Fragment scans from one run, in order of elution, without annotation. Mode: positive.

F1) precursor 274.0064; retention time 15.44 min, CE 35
> 70 %: 255.2251	256.1418	151.0864
30–70 %: 246.0771	227.9131	217.1305	230.0728	189.1703	175.0859	177.1931	233.0337	231.1299
10–30 %: 202.1727	218.0620	251.0046	253.0571	247.9317	210.1703	247.2601	142.0951	265.2854	213.9787

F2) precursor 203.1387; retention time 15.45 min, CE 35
> 70 %: 186.1202
10–30 %: 74.0543
≤ 10 %: 157.1774

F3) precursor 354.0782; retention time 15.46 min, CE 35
> 70 %: 224.9834
10–30 %: 207.9096	278.9563
≤ 10 %: 177.1235

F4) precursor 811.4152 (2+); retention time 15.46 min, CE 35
> 70 %: 736.6092
10–30 %: 679.8527	680.6103	788.1525	737.5615	1164.5608
≤ 10 %: 1165.5396	723.0881	666.4673	1065.4824	665.7899	801.7291	1221.5369	722.3710	1222.5414	728.0721	1066.5198

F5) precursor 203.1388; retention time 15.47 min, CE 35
> 70 %: 186.1142
10–30 %: 74.1306
≤ 10 %: 157.1371

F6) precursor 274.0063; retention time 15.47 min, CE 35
> 70 %: 256.1450	151.0605	255.2474
30–70 %: 233.0239	210.0795	246.0813	202.1071
10–30 %: 231.0305	189.2327	149.1473	248.0740	163.0857	228.1438	247.0601	185.8768	203.2128	257.9657	168.1834	254.0562	242.1656
≤ 10 %: 234.0364	135.1345

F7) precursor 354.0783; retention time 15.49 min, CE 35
> 70 %: 224.9792
10–30 %: 208.0163	279.0751
≤ 10 %: 177.1063

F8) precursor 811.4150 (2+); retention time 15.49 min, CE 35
> 70 %: 736.5843
30–70 %: 680.0943
10–30 %: 737.5018	1164.4863	788.5931	787.9086	1165.5469	680.9988
≤ 10 %: 1065.5674	666.5862	722.3768	723.0080	665.7814	1221.5890	801.6462	1222.6389	793.1279	727.7429	793.9872	994.4625

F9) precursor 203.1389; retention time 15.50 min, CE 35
> 70 %: 186.1138
10–30 %: 74.1216
≤ 10 %: 157.1791

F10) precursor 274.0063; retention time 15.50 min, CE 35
> 70 %: 256.0005	255.0958
30–70 %: 201.2138	203.2144	246.1218	163.1227	228.1683
10–30 %: 253.1343	151.1055	272.0396	265.7896	233.0481	233.8228	253.7344	175.0517	248.0495	226.1292	95.1290	257.1446	213.9151	260.1193	189.2044

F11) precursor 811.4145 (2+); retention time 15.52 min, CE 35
> 70 %: 736.6061
10–30 %: 679.8577	680.6097	788.1300	1164.5348	737.5768	666.0688	1165.5222
≤ 10 %: 793.3153	723.0558	1065.4050	1221.5768	801.7584	722.3975	727.8071	1066.4939	788.9825	1222.5817

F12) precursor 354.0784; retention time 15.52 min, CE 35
> 70 %: 224.9667
10–30 %: 207.9221
≤ 10 %: 278.9915	177.1376

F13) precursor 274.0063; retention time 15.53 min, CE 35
> 70 %: 256.1666	255.2200
10–30 %: 233.0158	246.0977	203.2207	229.7969	250.9331	259.0764	228.2716	214.0343	200.1017	163.2115	151.1503	210.0955
≤ 10 %: 182.0061	175.1145	185.2027	201.0154	187.2256	257.0580	202.1824	231.1863

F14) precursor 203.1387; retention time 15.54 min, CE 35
> 70 %: 186.1363
10–30 %: 74.1154
≤ 10 %: 157.2486

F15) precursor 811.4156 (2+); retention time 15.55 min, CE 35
> 70 %: 736.3149	736.9238
30–70 %: 679.8627	680.5316	737.5527	788.0831	1164.5217
10–30 %: 666.0714	722.6550	1165.5413	1221.6595	793.1552	1065.5155	994.4709
≤ 10 %: 789.0893	801.9196	793.8831	1066.5750	1222.6091	727.7520	1166.6072	667.0608

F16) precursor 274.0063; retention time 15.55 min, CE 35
> 70 %: 255.9764	228.1682
30–70 %: 255.1377	246.9767	232.9625	230.0721	175.1105	231.9292
10–30 %: 262.1278	215.1984	210.0871	248.0057	214.1292	246.0645	235.1348	168.1929	202.0714	267.8913	259.0432	205.9809	215.9948	250.8536

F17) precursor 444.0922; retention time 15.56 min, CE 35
> 70 %: 314.9522	380.0788
30–70 %: 251.1089
10–30 %: 369.0674

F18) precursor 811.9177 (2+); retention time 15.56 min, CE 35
> 70 %: 736.9549
30–70 %: 680.2536
10–30 %: 681.0244	1165.5660	722.8387	737.9482
≤ 10 %: 666.4466	788.3401	789.0405	1166.4884	1164.5659	1222.5964	794.1475	727.9810	1066.4990	802.1629	723.6067

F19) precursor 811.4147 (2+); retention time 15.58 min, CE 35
> 70 %: 736.5950
30–70 %: 680.0520
10–30 %: 737.4484	1164.4939	722.5800	787.8300	788.5416
≤ 10 %: 1165.6038	793.1935	666.4901	801.7851	1221.5352	665.7903	680.9182	1065.4871	794.1553	1222.6029

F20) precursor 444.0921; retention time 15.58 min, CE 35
> 70 %: 314.9829	380.0394	251.1405
10–30 %: 368.9839

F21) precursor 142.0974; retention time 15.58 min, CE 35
> 70 %: 97.9599
≤ 10 %: 113.9913

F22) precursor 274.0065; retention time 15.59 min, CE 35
> 70 %: 256.1130	255.2246	228.0995
30–70 %: 233.0563	230.2403	214.2502	259.1653	203.2271
10–30 %: 163.1263	246.0339	229.2546	271.9339	245.2484	205.0821	198.9911	202.1803	159.1945	181.9790	252.1867	210.2234
≤ 10 %: 218.2434	157.0152

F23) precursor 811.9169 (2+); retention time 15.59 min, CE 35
> 70 %: 736.8074
30–70 %: 737.5095	680.2584
10–30 %: 788.5427	681.0505	1165.5275	723.0245	666.5848
≤ 10 %: 1164.5198	802.1876	794.1667	1222.5958	1166.5828	1066.5618	727.9727	995.4269	1065.5828	793.3557	665.9182

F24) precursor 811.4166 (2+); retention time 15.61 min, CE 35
> 70 %: 736.5786
30–70 %: 680.5164
10–30 %: 679.7876	737.4929	788.1058	1164.5531	666.0757
≤ 10 %: 723.1191	1165.5559	1221.5931	793.2567	1065.5212	722.3893	801.6789	1222.6104	788.8979	1066.5579

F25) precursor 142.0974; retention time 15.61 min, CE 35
> 70 %: 97.9710
≤ 10 %: 114.0549

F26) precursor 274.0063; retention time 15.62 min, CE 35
> 70 %: 228.0872	256.0092
30–70 %: 214.0820	246.1024
10–30 %: 230.0702	265.8569	232.9108	255.1763	264.7483	272.0017	205.1450	139.1761	210.1752	203.2040
≤ 10 %: 169.9663	257.0742	175.0899	258.8553	251.1627	246.8099	181.9430	229.1571

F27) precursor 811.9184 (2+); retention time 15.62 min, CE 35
> 70 %: 736.7722
30–70 %: 680.2565	737.5419
10–30 %: 788.5289	1165.5627	681.0273	722.9019	793.7090	666.5719
≤ 10 %: 1164.5312	1066.4709	1166.5920	802.1789	1222.5627	723.6185	665.9606	728.1302	995.5258

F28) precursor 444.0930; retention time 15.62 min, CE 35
> 70 %: 314.9929
30–70 %: 251.0473	380.0666
≤ 10 %: 368.9703

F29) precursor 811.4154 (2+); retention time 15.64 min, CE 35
> 70 %: 736.4298	737.0485	680.0944
10–30 %: 1164.5166	722.5989	787.8539	681.0269	788.5599	1165.5577	1065.4530	801.6821	666.5388
≤ 10 %: 665.7951	793.1778	1221.6503	727.7978	994.4091	738.0453	1222.6344	308.1762	793.9666	1166.5945

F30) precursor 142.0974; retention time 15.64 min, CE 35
> 70 %: 97.9866
≤ 10 %: 114.0693

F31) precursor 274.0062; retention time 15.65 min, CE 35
> 70 %: 228.1548	256.1319
30–70 %: 255.2224	214.1470
10–30 %: 182.1221	233.0201	177.2297	149.1728	218.0966	231.0128	230.0950	232.2688
≤ 10 %: 264.8208	143.1535	205.1084	242.1108	258.0464	122.0810	250.7408	234.0483	193.1996	226.1092

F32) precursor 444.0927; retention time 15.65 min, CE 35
> 70 %: 314.9839
30–70 %: 251.1702	380.0398
≤ 10 %: 369.0193	426.1375

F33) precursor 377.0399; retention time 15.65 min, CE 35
> 70 %: 309.0530
30–70 %: 308.0029

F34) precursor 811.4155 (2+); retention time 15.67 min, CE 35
> 70 %: 736.5827
30–70 %: 680.0911
10–30 %: 737.5191	1164.5060	788.4677	680.9938	1165.5342	787.8303
≤ 10 %: 723.0941	665.8023	1065.5034	666.5859	722.3704	793.3187	801.6884	1221.5830	1066.6069	1222.6488

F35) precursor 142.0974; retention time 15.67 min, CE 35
> 70 %: 97.9836
≤ 10 %: 114.0645

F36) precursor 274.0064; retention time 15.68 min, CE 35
> 70 %: 228.0612	255.2396
30–70 %: 256.2411	214.2159
10–30 %: 230.0546	217.1471	232.0523	246.2655	177.1828	253.0416
≤ 10 %: 212.2212	170.1019	209.9716	145.1850	223.0914	244.0331	233.0477	203.2358	262.1065	165.9854	182.0405	272.1285

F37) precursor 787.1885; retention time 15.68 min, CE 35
> 70 %: 625.1584

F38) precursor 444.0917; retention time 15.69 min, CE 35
> 70 %: 314.9568
30–70 %: 251.1193	380.0655
≤ 10 %: 368.9998

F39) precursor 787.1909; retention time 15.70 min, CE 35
> 70 %: 625.0481
≤ 10 %: 449.1596	287.1722

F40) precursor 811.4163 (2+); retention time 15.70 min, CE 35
> 70 %: 736.5921
30–70 %: 680.0879
10–30 %: 788.1223	737.4760	1164.5157	722.6497
≤ 10 %: 1165.5728	666.5467	681.0178	1065.4944	793.2236	665.7899	801.7244	1221.5455	789.0082	994.4678	1066.5527	794.1205

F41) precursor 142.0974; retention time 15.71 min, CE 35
> 70 %: 97.9779
≤ 10 %: 114.0050

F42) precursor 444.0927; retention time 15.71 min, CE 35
> 70 %: 314.9534
30–70 %: 251.0811	380.0478
≤ 10 %: 369.0605	426.1137

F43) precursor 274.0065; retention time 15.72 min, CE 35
> 70 %: 228.0471
30–70 %: 256.1185	230.1160	213.9976
10–30 %: 204.9271	255.2099	217.2322	233.0013	182.1221
≤ 10 %: 246.0500	249.8041	247.8447	210.2010	170.0434	194.0946	245.1588	232.1440	175.2215	147.1047

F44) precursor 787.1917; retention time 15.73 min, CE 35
> 70 %: 625.0576
≤ 10 %: 287.1064	463.0455

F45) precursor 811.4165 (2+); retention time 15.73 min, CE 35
> 70 %: 736.5576
10–30 %: 680.5637	679.8686	788.1139	737.4857	1164.5146	666.0749	722.6156	1165.5293
≤ 10 %: 1065.4465	1222.5488	1221.5427	793.3762	802.0657	994.4434	1066.5023

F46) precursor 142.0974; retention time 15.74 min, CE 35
> 70 %: 98.0244
≤ 10 %: 114.0157

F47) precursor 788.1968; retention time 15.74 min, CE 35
> 70 %: 626.1077
30–70 %: 625.1569
≤ 10 %: 450.0483	464.0812	463.1719

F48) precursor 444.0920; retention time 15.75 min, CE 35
> 70 %: 314.9019
30–70 %: 251.0328	380.0114
≤ 10 %: 368.9842

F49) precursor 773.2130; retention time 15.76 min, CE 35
> 70 %: 611.0007
10–30 %: 449.1042	287.1149

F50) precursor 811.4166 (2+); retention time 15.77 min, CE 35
> 70 %: 736.5965
30–70 %: 680.1331
10–30 %: 788.1337	1164.5657	737.5842	722.6469	666.0469
≤ 10 %: 1165.5634	1065.4862	801.7333	1221.5747	793.2004	681.0456	1222.5898	727.7724	789.0589

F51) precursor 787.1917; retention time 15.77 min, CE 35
> 70 %: 625.1575
≤ 10 %: 728.6873	757.1871	542.3471

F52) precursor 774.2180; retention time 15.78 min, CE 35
> 70 %: 612.1559	611.0571
10–30 %: 449.1010	287.0831	450.1649	288.0795
≤ 10 %: 593.1556	594.2211

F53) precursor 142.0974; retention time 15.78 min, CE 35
> 70 %: 97.9909
≤ 10 %: 114.0080

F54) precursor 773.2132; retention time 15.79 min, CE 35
> 70 %: 611.0499
10–30 %: 449.1371	287.1794

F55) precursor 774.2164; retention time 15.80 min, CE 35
> 70 %: 612.1619
30–70 %: 611.1550
10–30 %: 450.0266	287.0700
≤ 10 %: 449.2588	288.0984

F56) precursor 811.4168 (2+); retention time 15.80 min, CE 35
> 70 %: 736.3104	737.0459	680.0345
10–30 %: 1164.5416	788.0984	666.1033	680.9952	1165.5737	1065.4895	793.1995	1221.4785	723.0484	722.3951
≤ 10 %: 789.0586	737.8614	994.4254	728.1866	1222.5330	1066.4519	801.7511	793.9302	666.9384

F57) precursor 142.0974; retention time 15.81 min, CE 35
> 70 %: 97.9615
≤ 10 %: 114.1025

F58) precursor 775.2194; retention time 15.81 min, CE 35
> 70 %: 612.9705
10–30 %: 451.1228	611.9696	288.1726	610.9813
≤ 10 %: 287.2413	449.1234	450.0618

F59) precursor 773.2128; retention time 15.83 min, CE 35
> 70 %: 611.1326
10–30 %: 449.0582	287.0805

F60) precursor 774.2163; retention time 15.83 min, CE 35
> 70 %: 612.0484
10–30 %: 611.0833	449.0847	450.1602	287.1835
≤ 10 %: 288.2584

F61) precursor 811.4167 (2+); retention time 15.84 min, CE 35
> 70 %: 736.3372	737.1146	680.1059
10–30 %: 1164.5488	788.1240	666.0798	722.6783	1165.4985	801.7341	1065.4866	681.0555	793.2466
≤ 10 %: 1221.5276	1222.6178	789.1041	994.4327	1066.5399	723.6325	793.8694	1166.5814	308.1252	727.6270

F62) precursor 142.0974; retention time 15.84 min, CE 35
> 70 %: 97.9837
≤ 10 %: 114.0525

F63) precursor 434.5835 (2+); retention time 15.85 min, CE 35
> 70 %: 665.0275
30–70 %: 503.0135
10–30 %: 413.7492	664.2661	353.3067	145.0454	449.0859
≤ 10 %: 379.0047	333.0438	287.0825	663.0734	501.9965	705.9405

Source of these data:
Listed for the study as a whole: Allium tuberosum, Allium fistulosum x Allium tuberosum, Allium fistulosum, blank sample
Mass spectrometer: LTQ-FT (Thermo Fisher Scientific)
This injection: cultivar: Nissatonegi; tissue: leaf; organism: Allium fistulosum
Study: Comaparaive metabolite analysis of three Allium species
Repository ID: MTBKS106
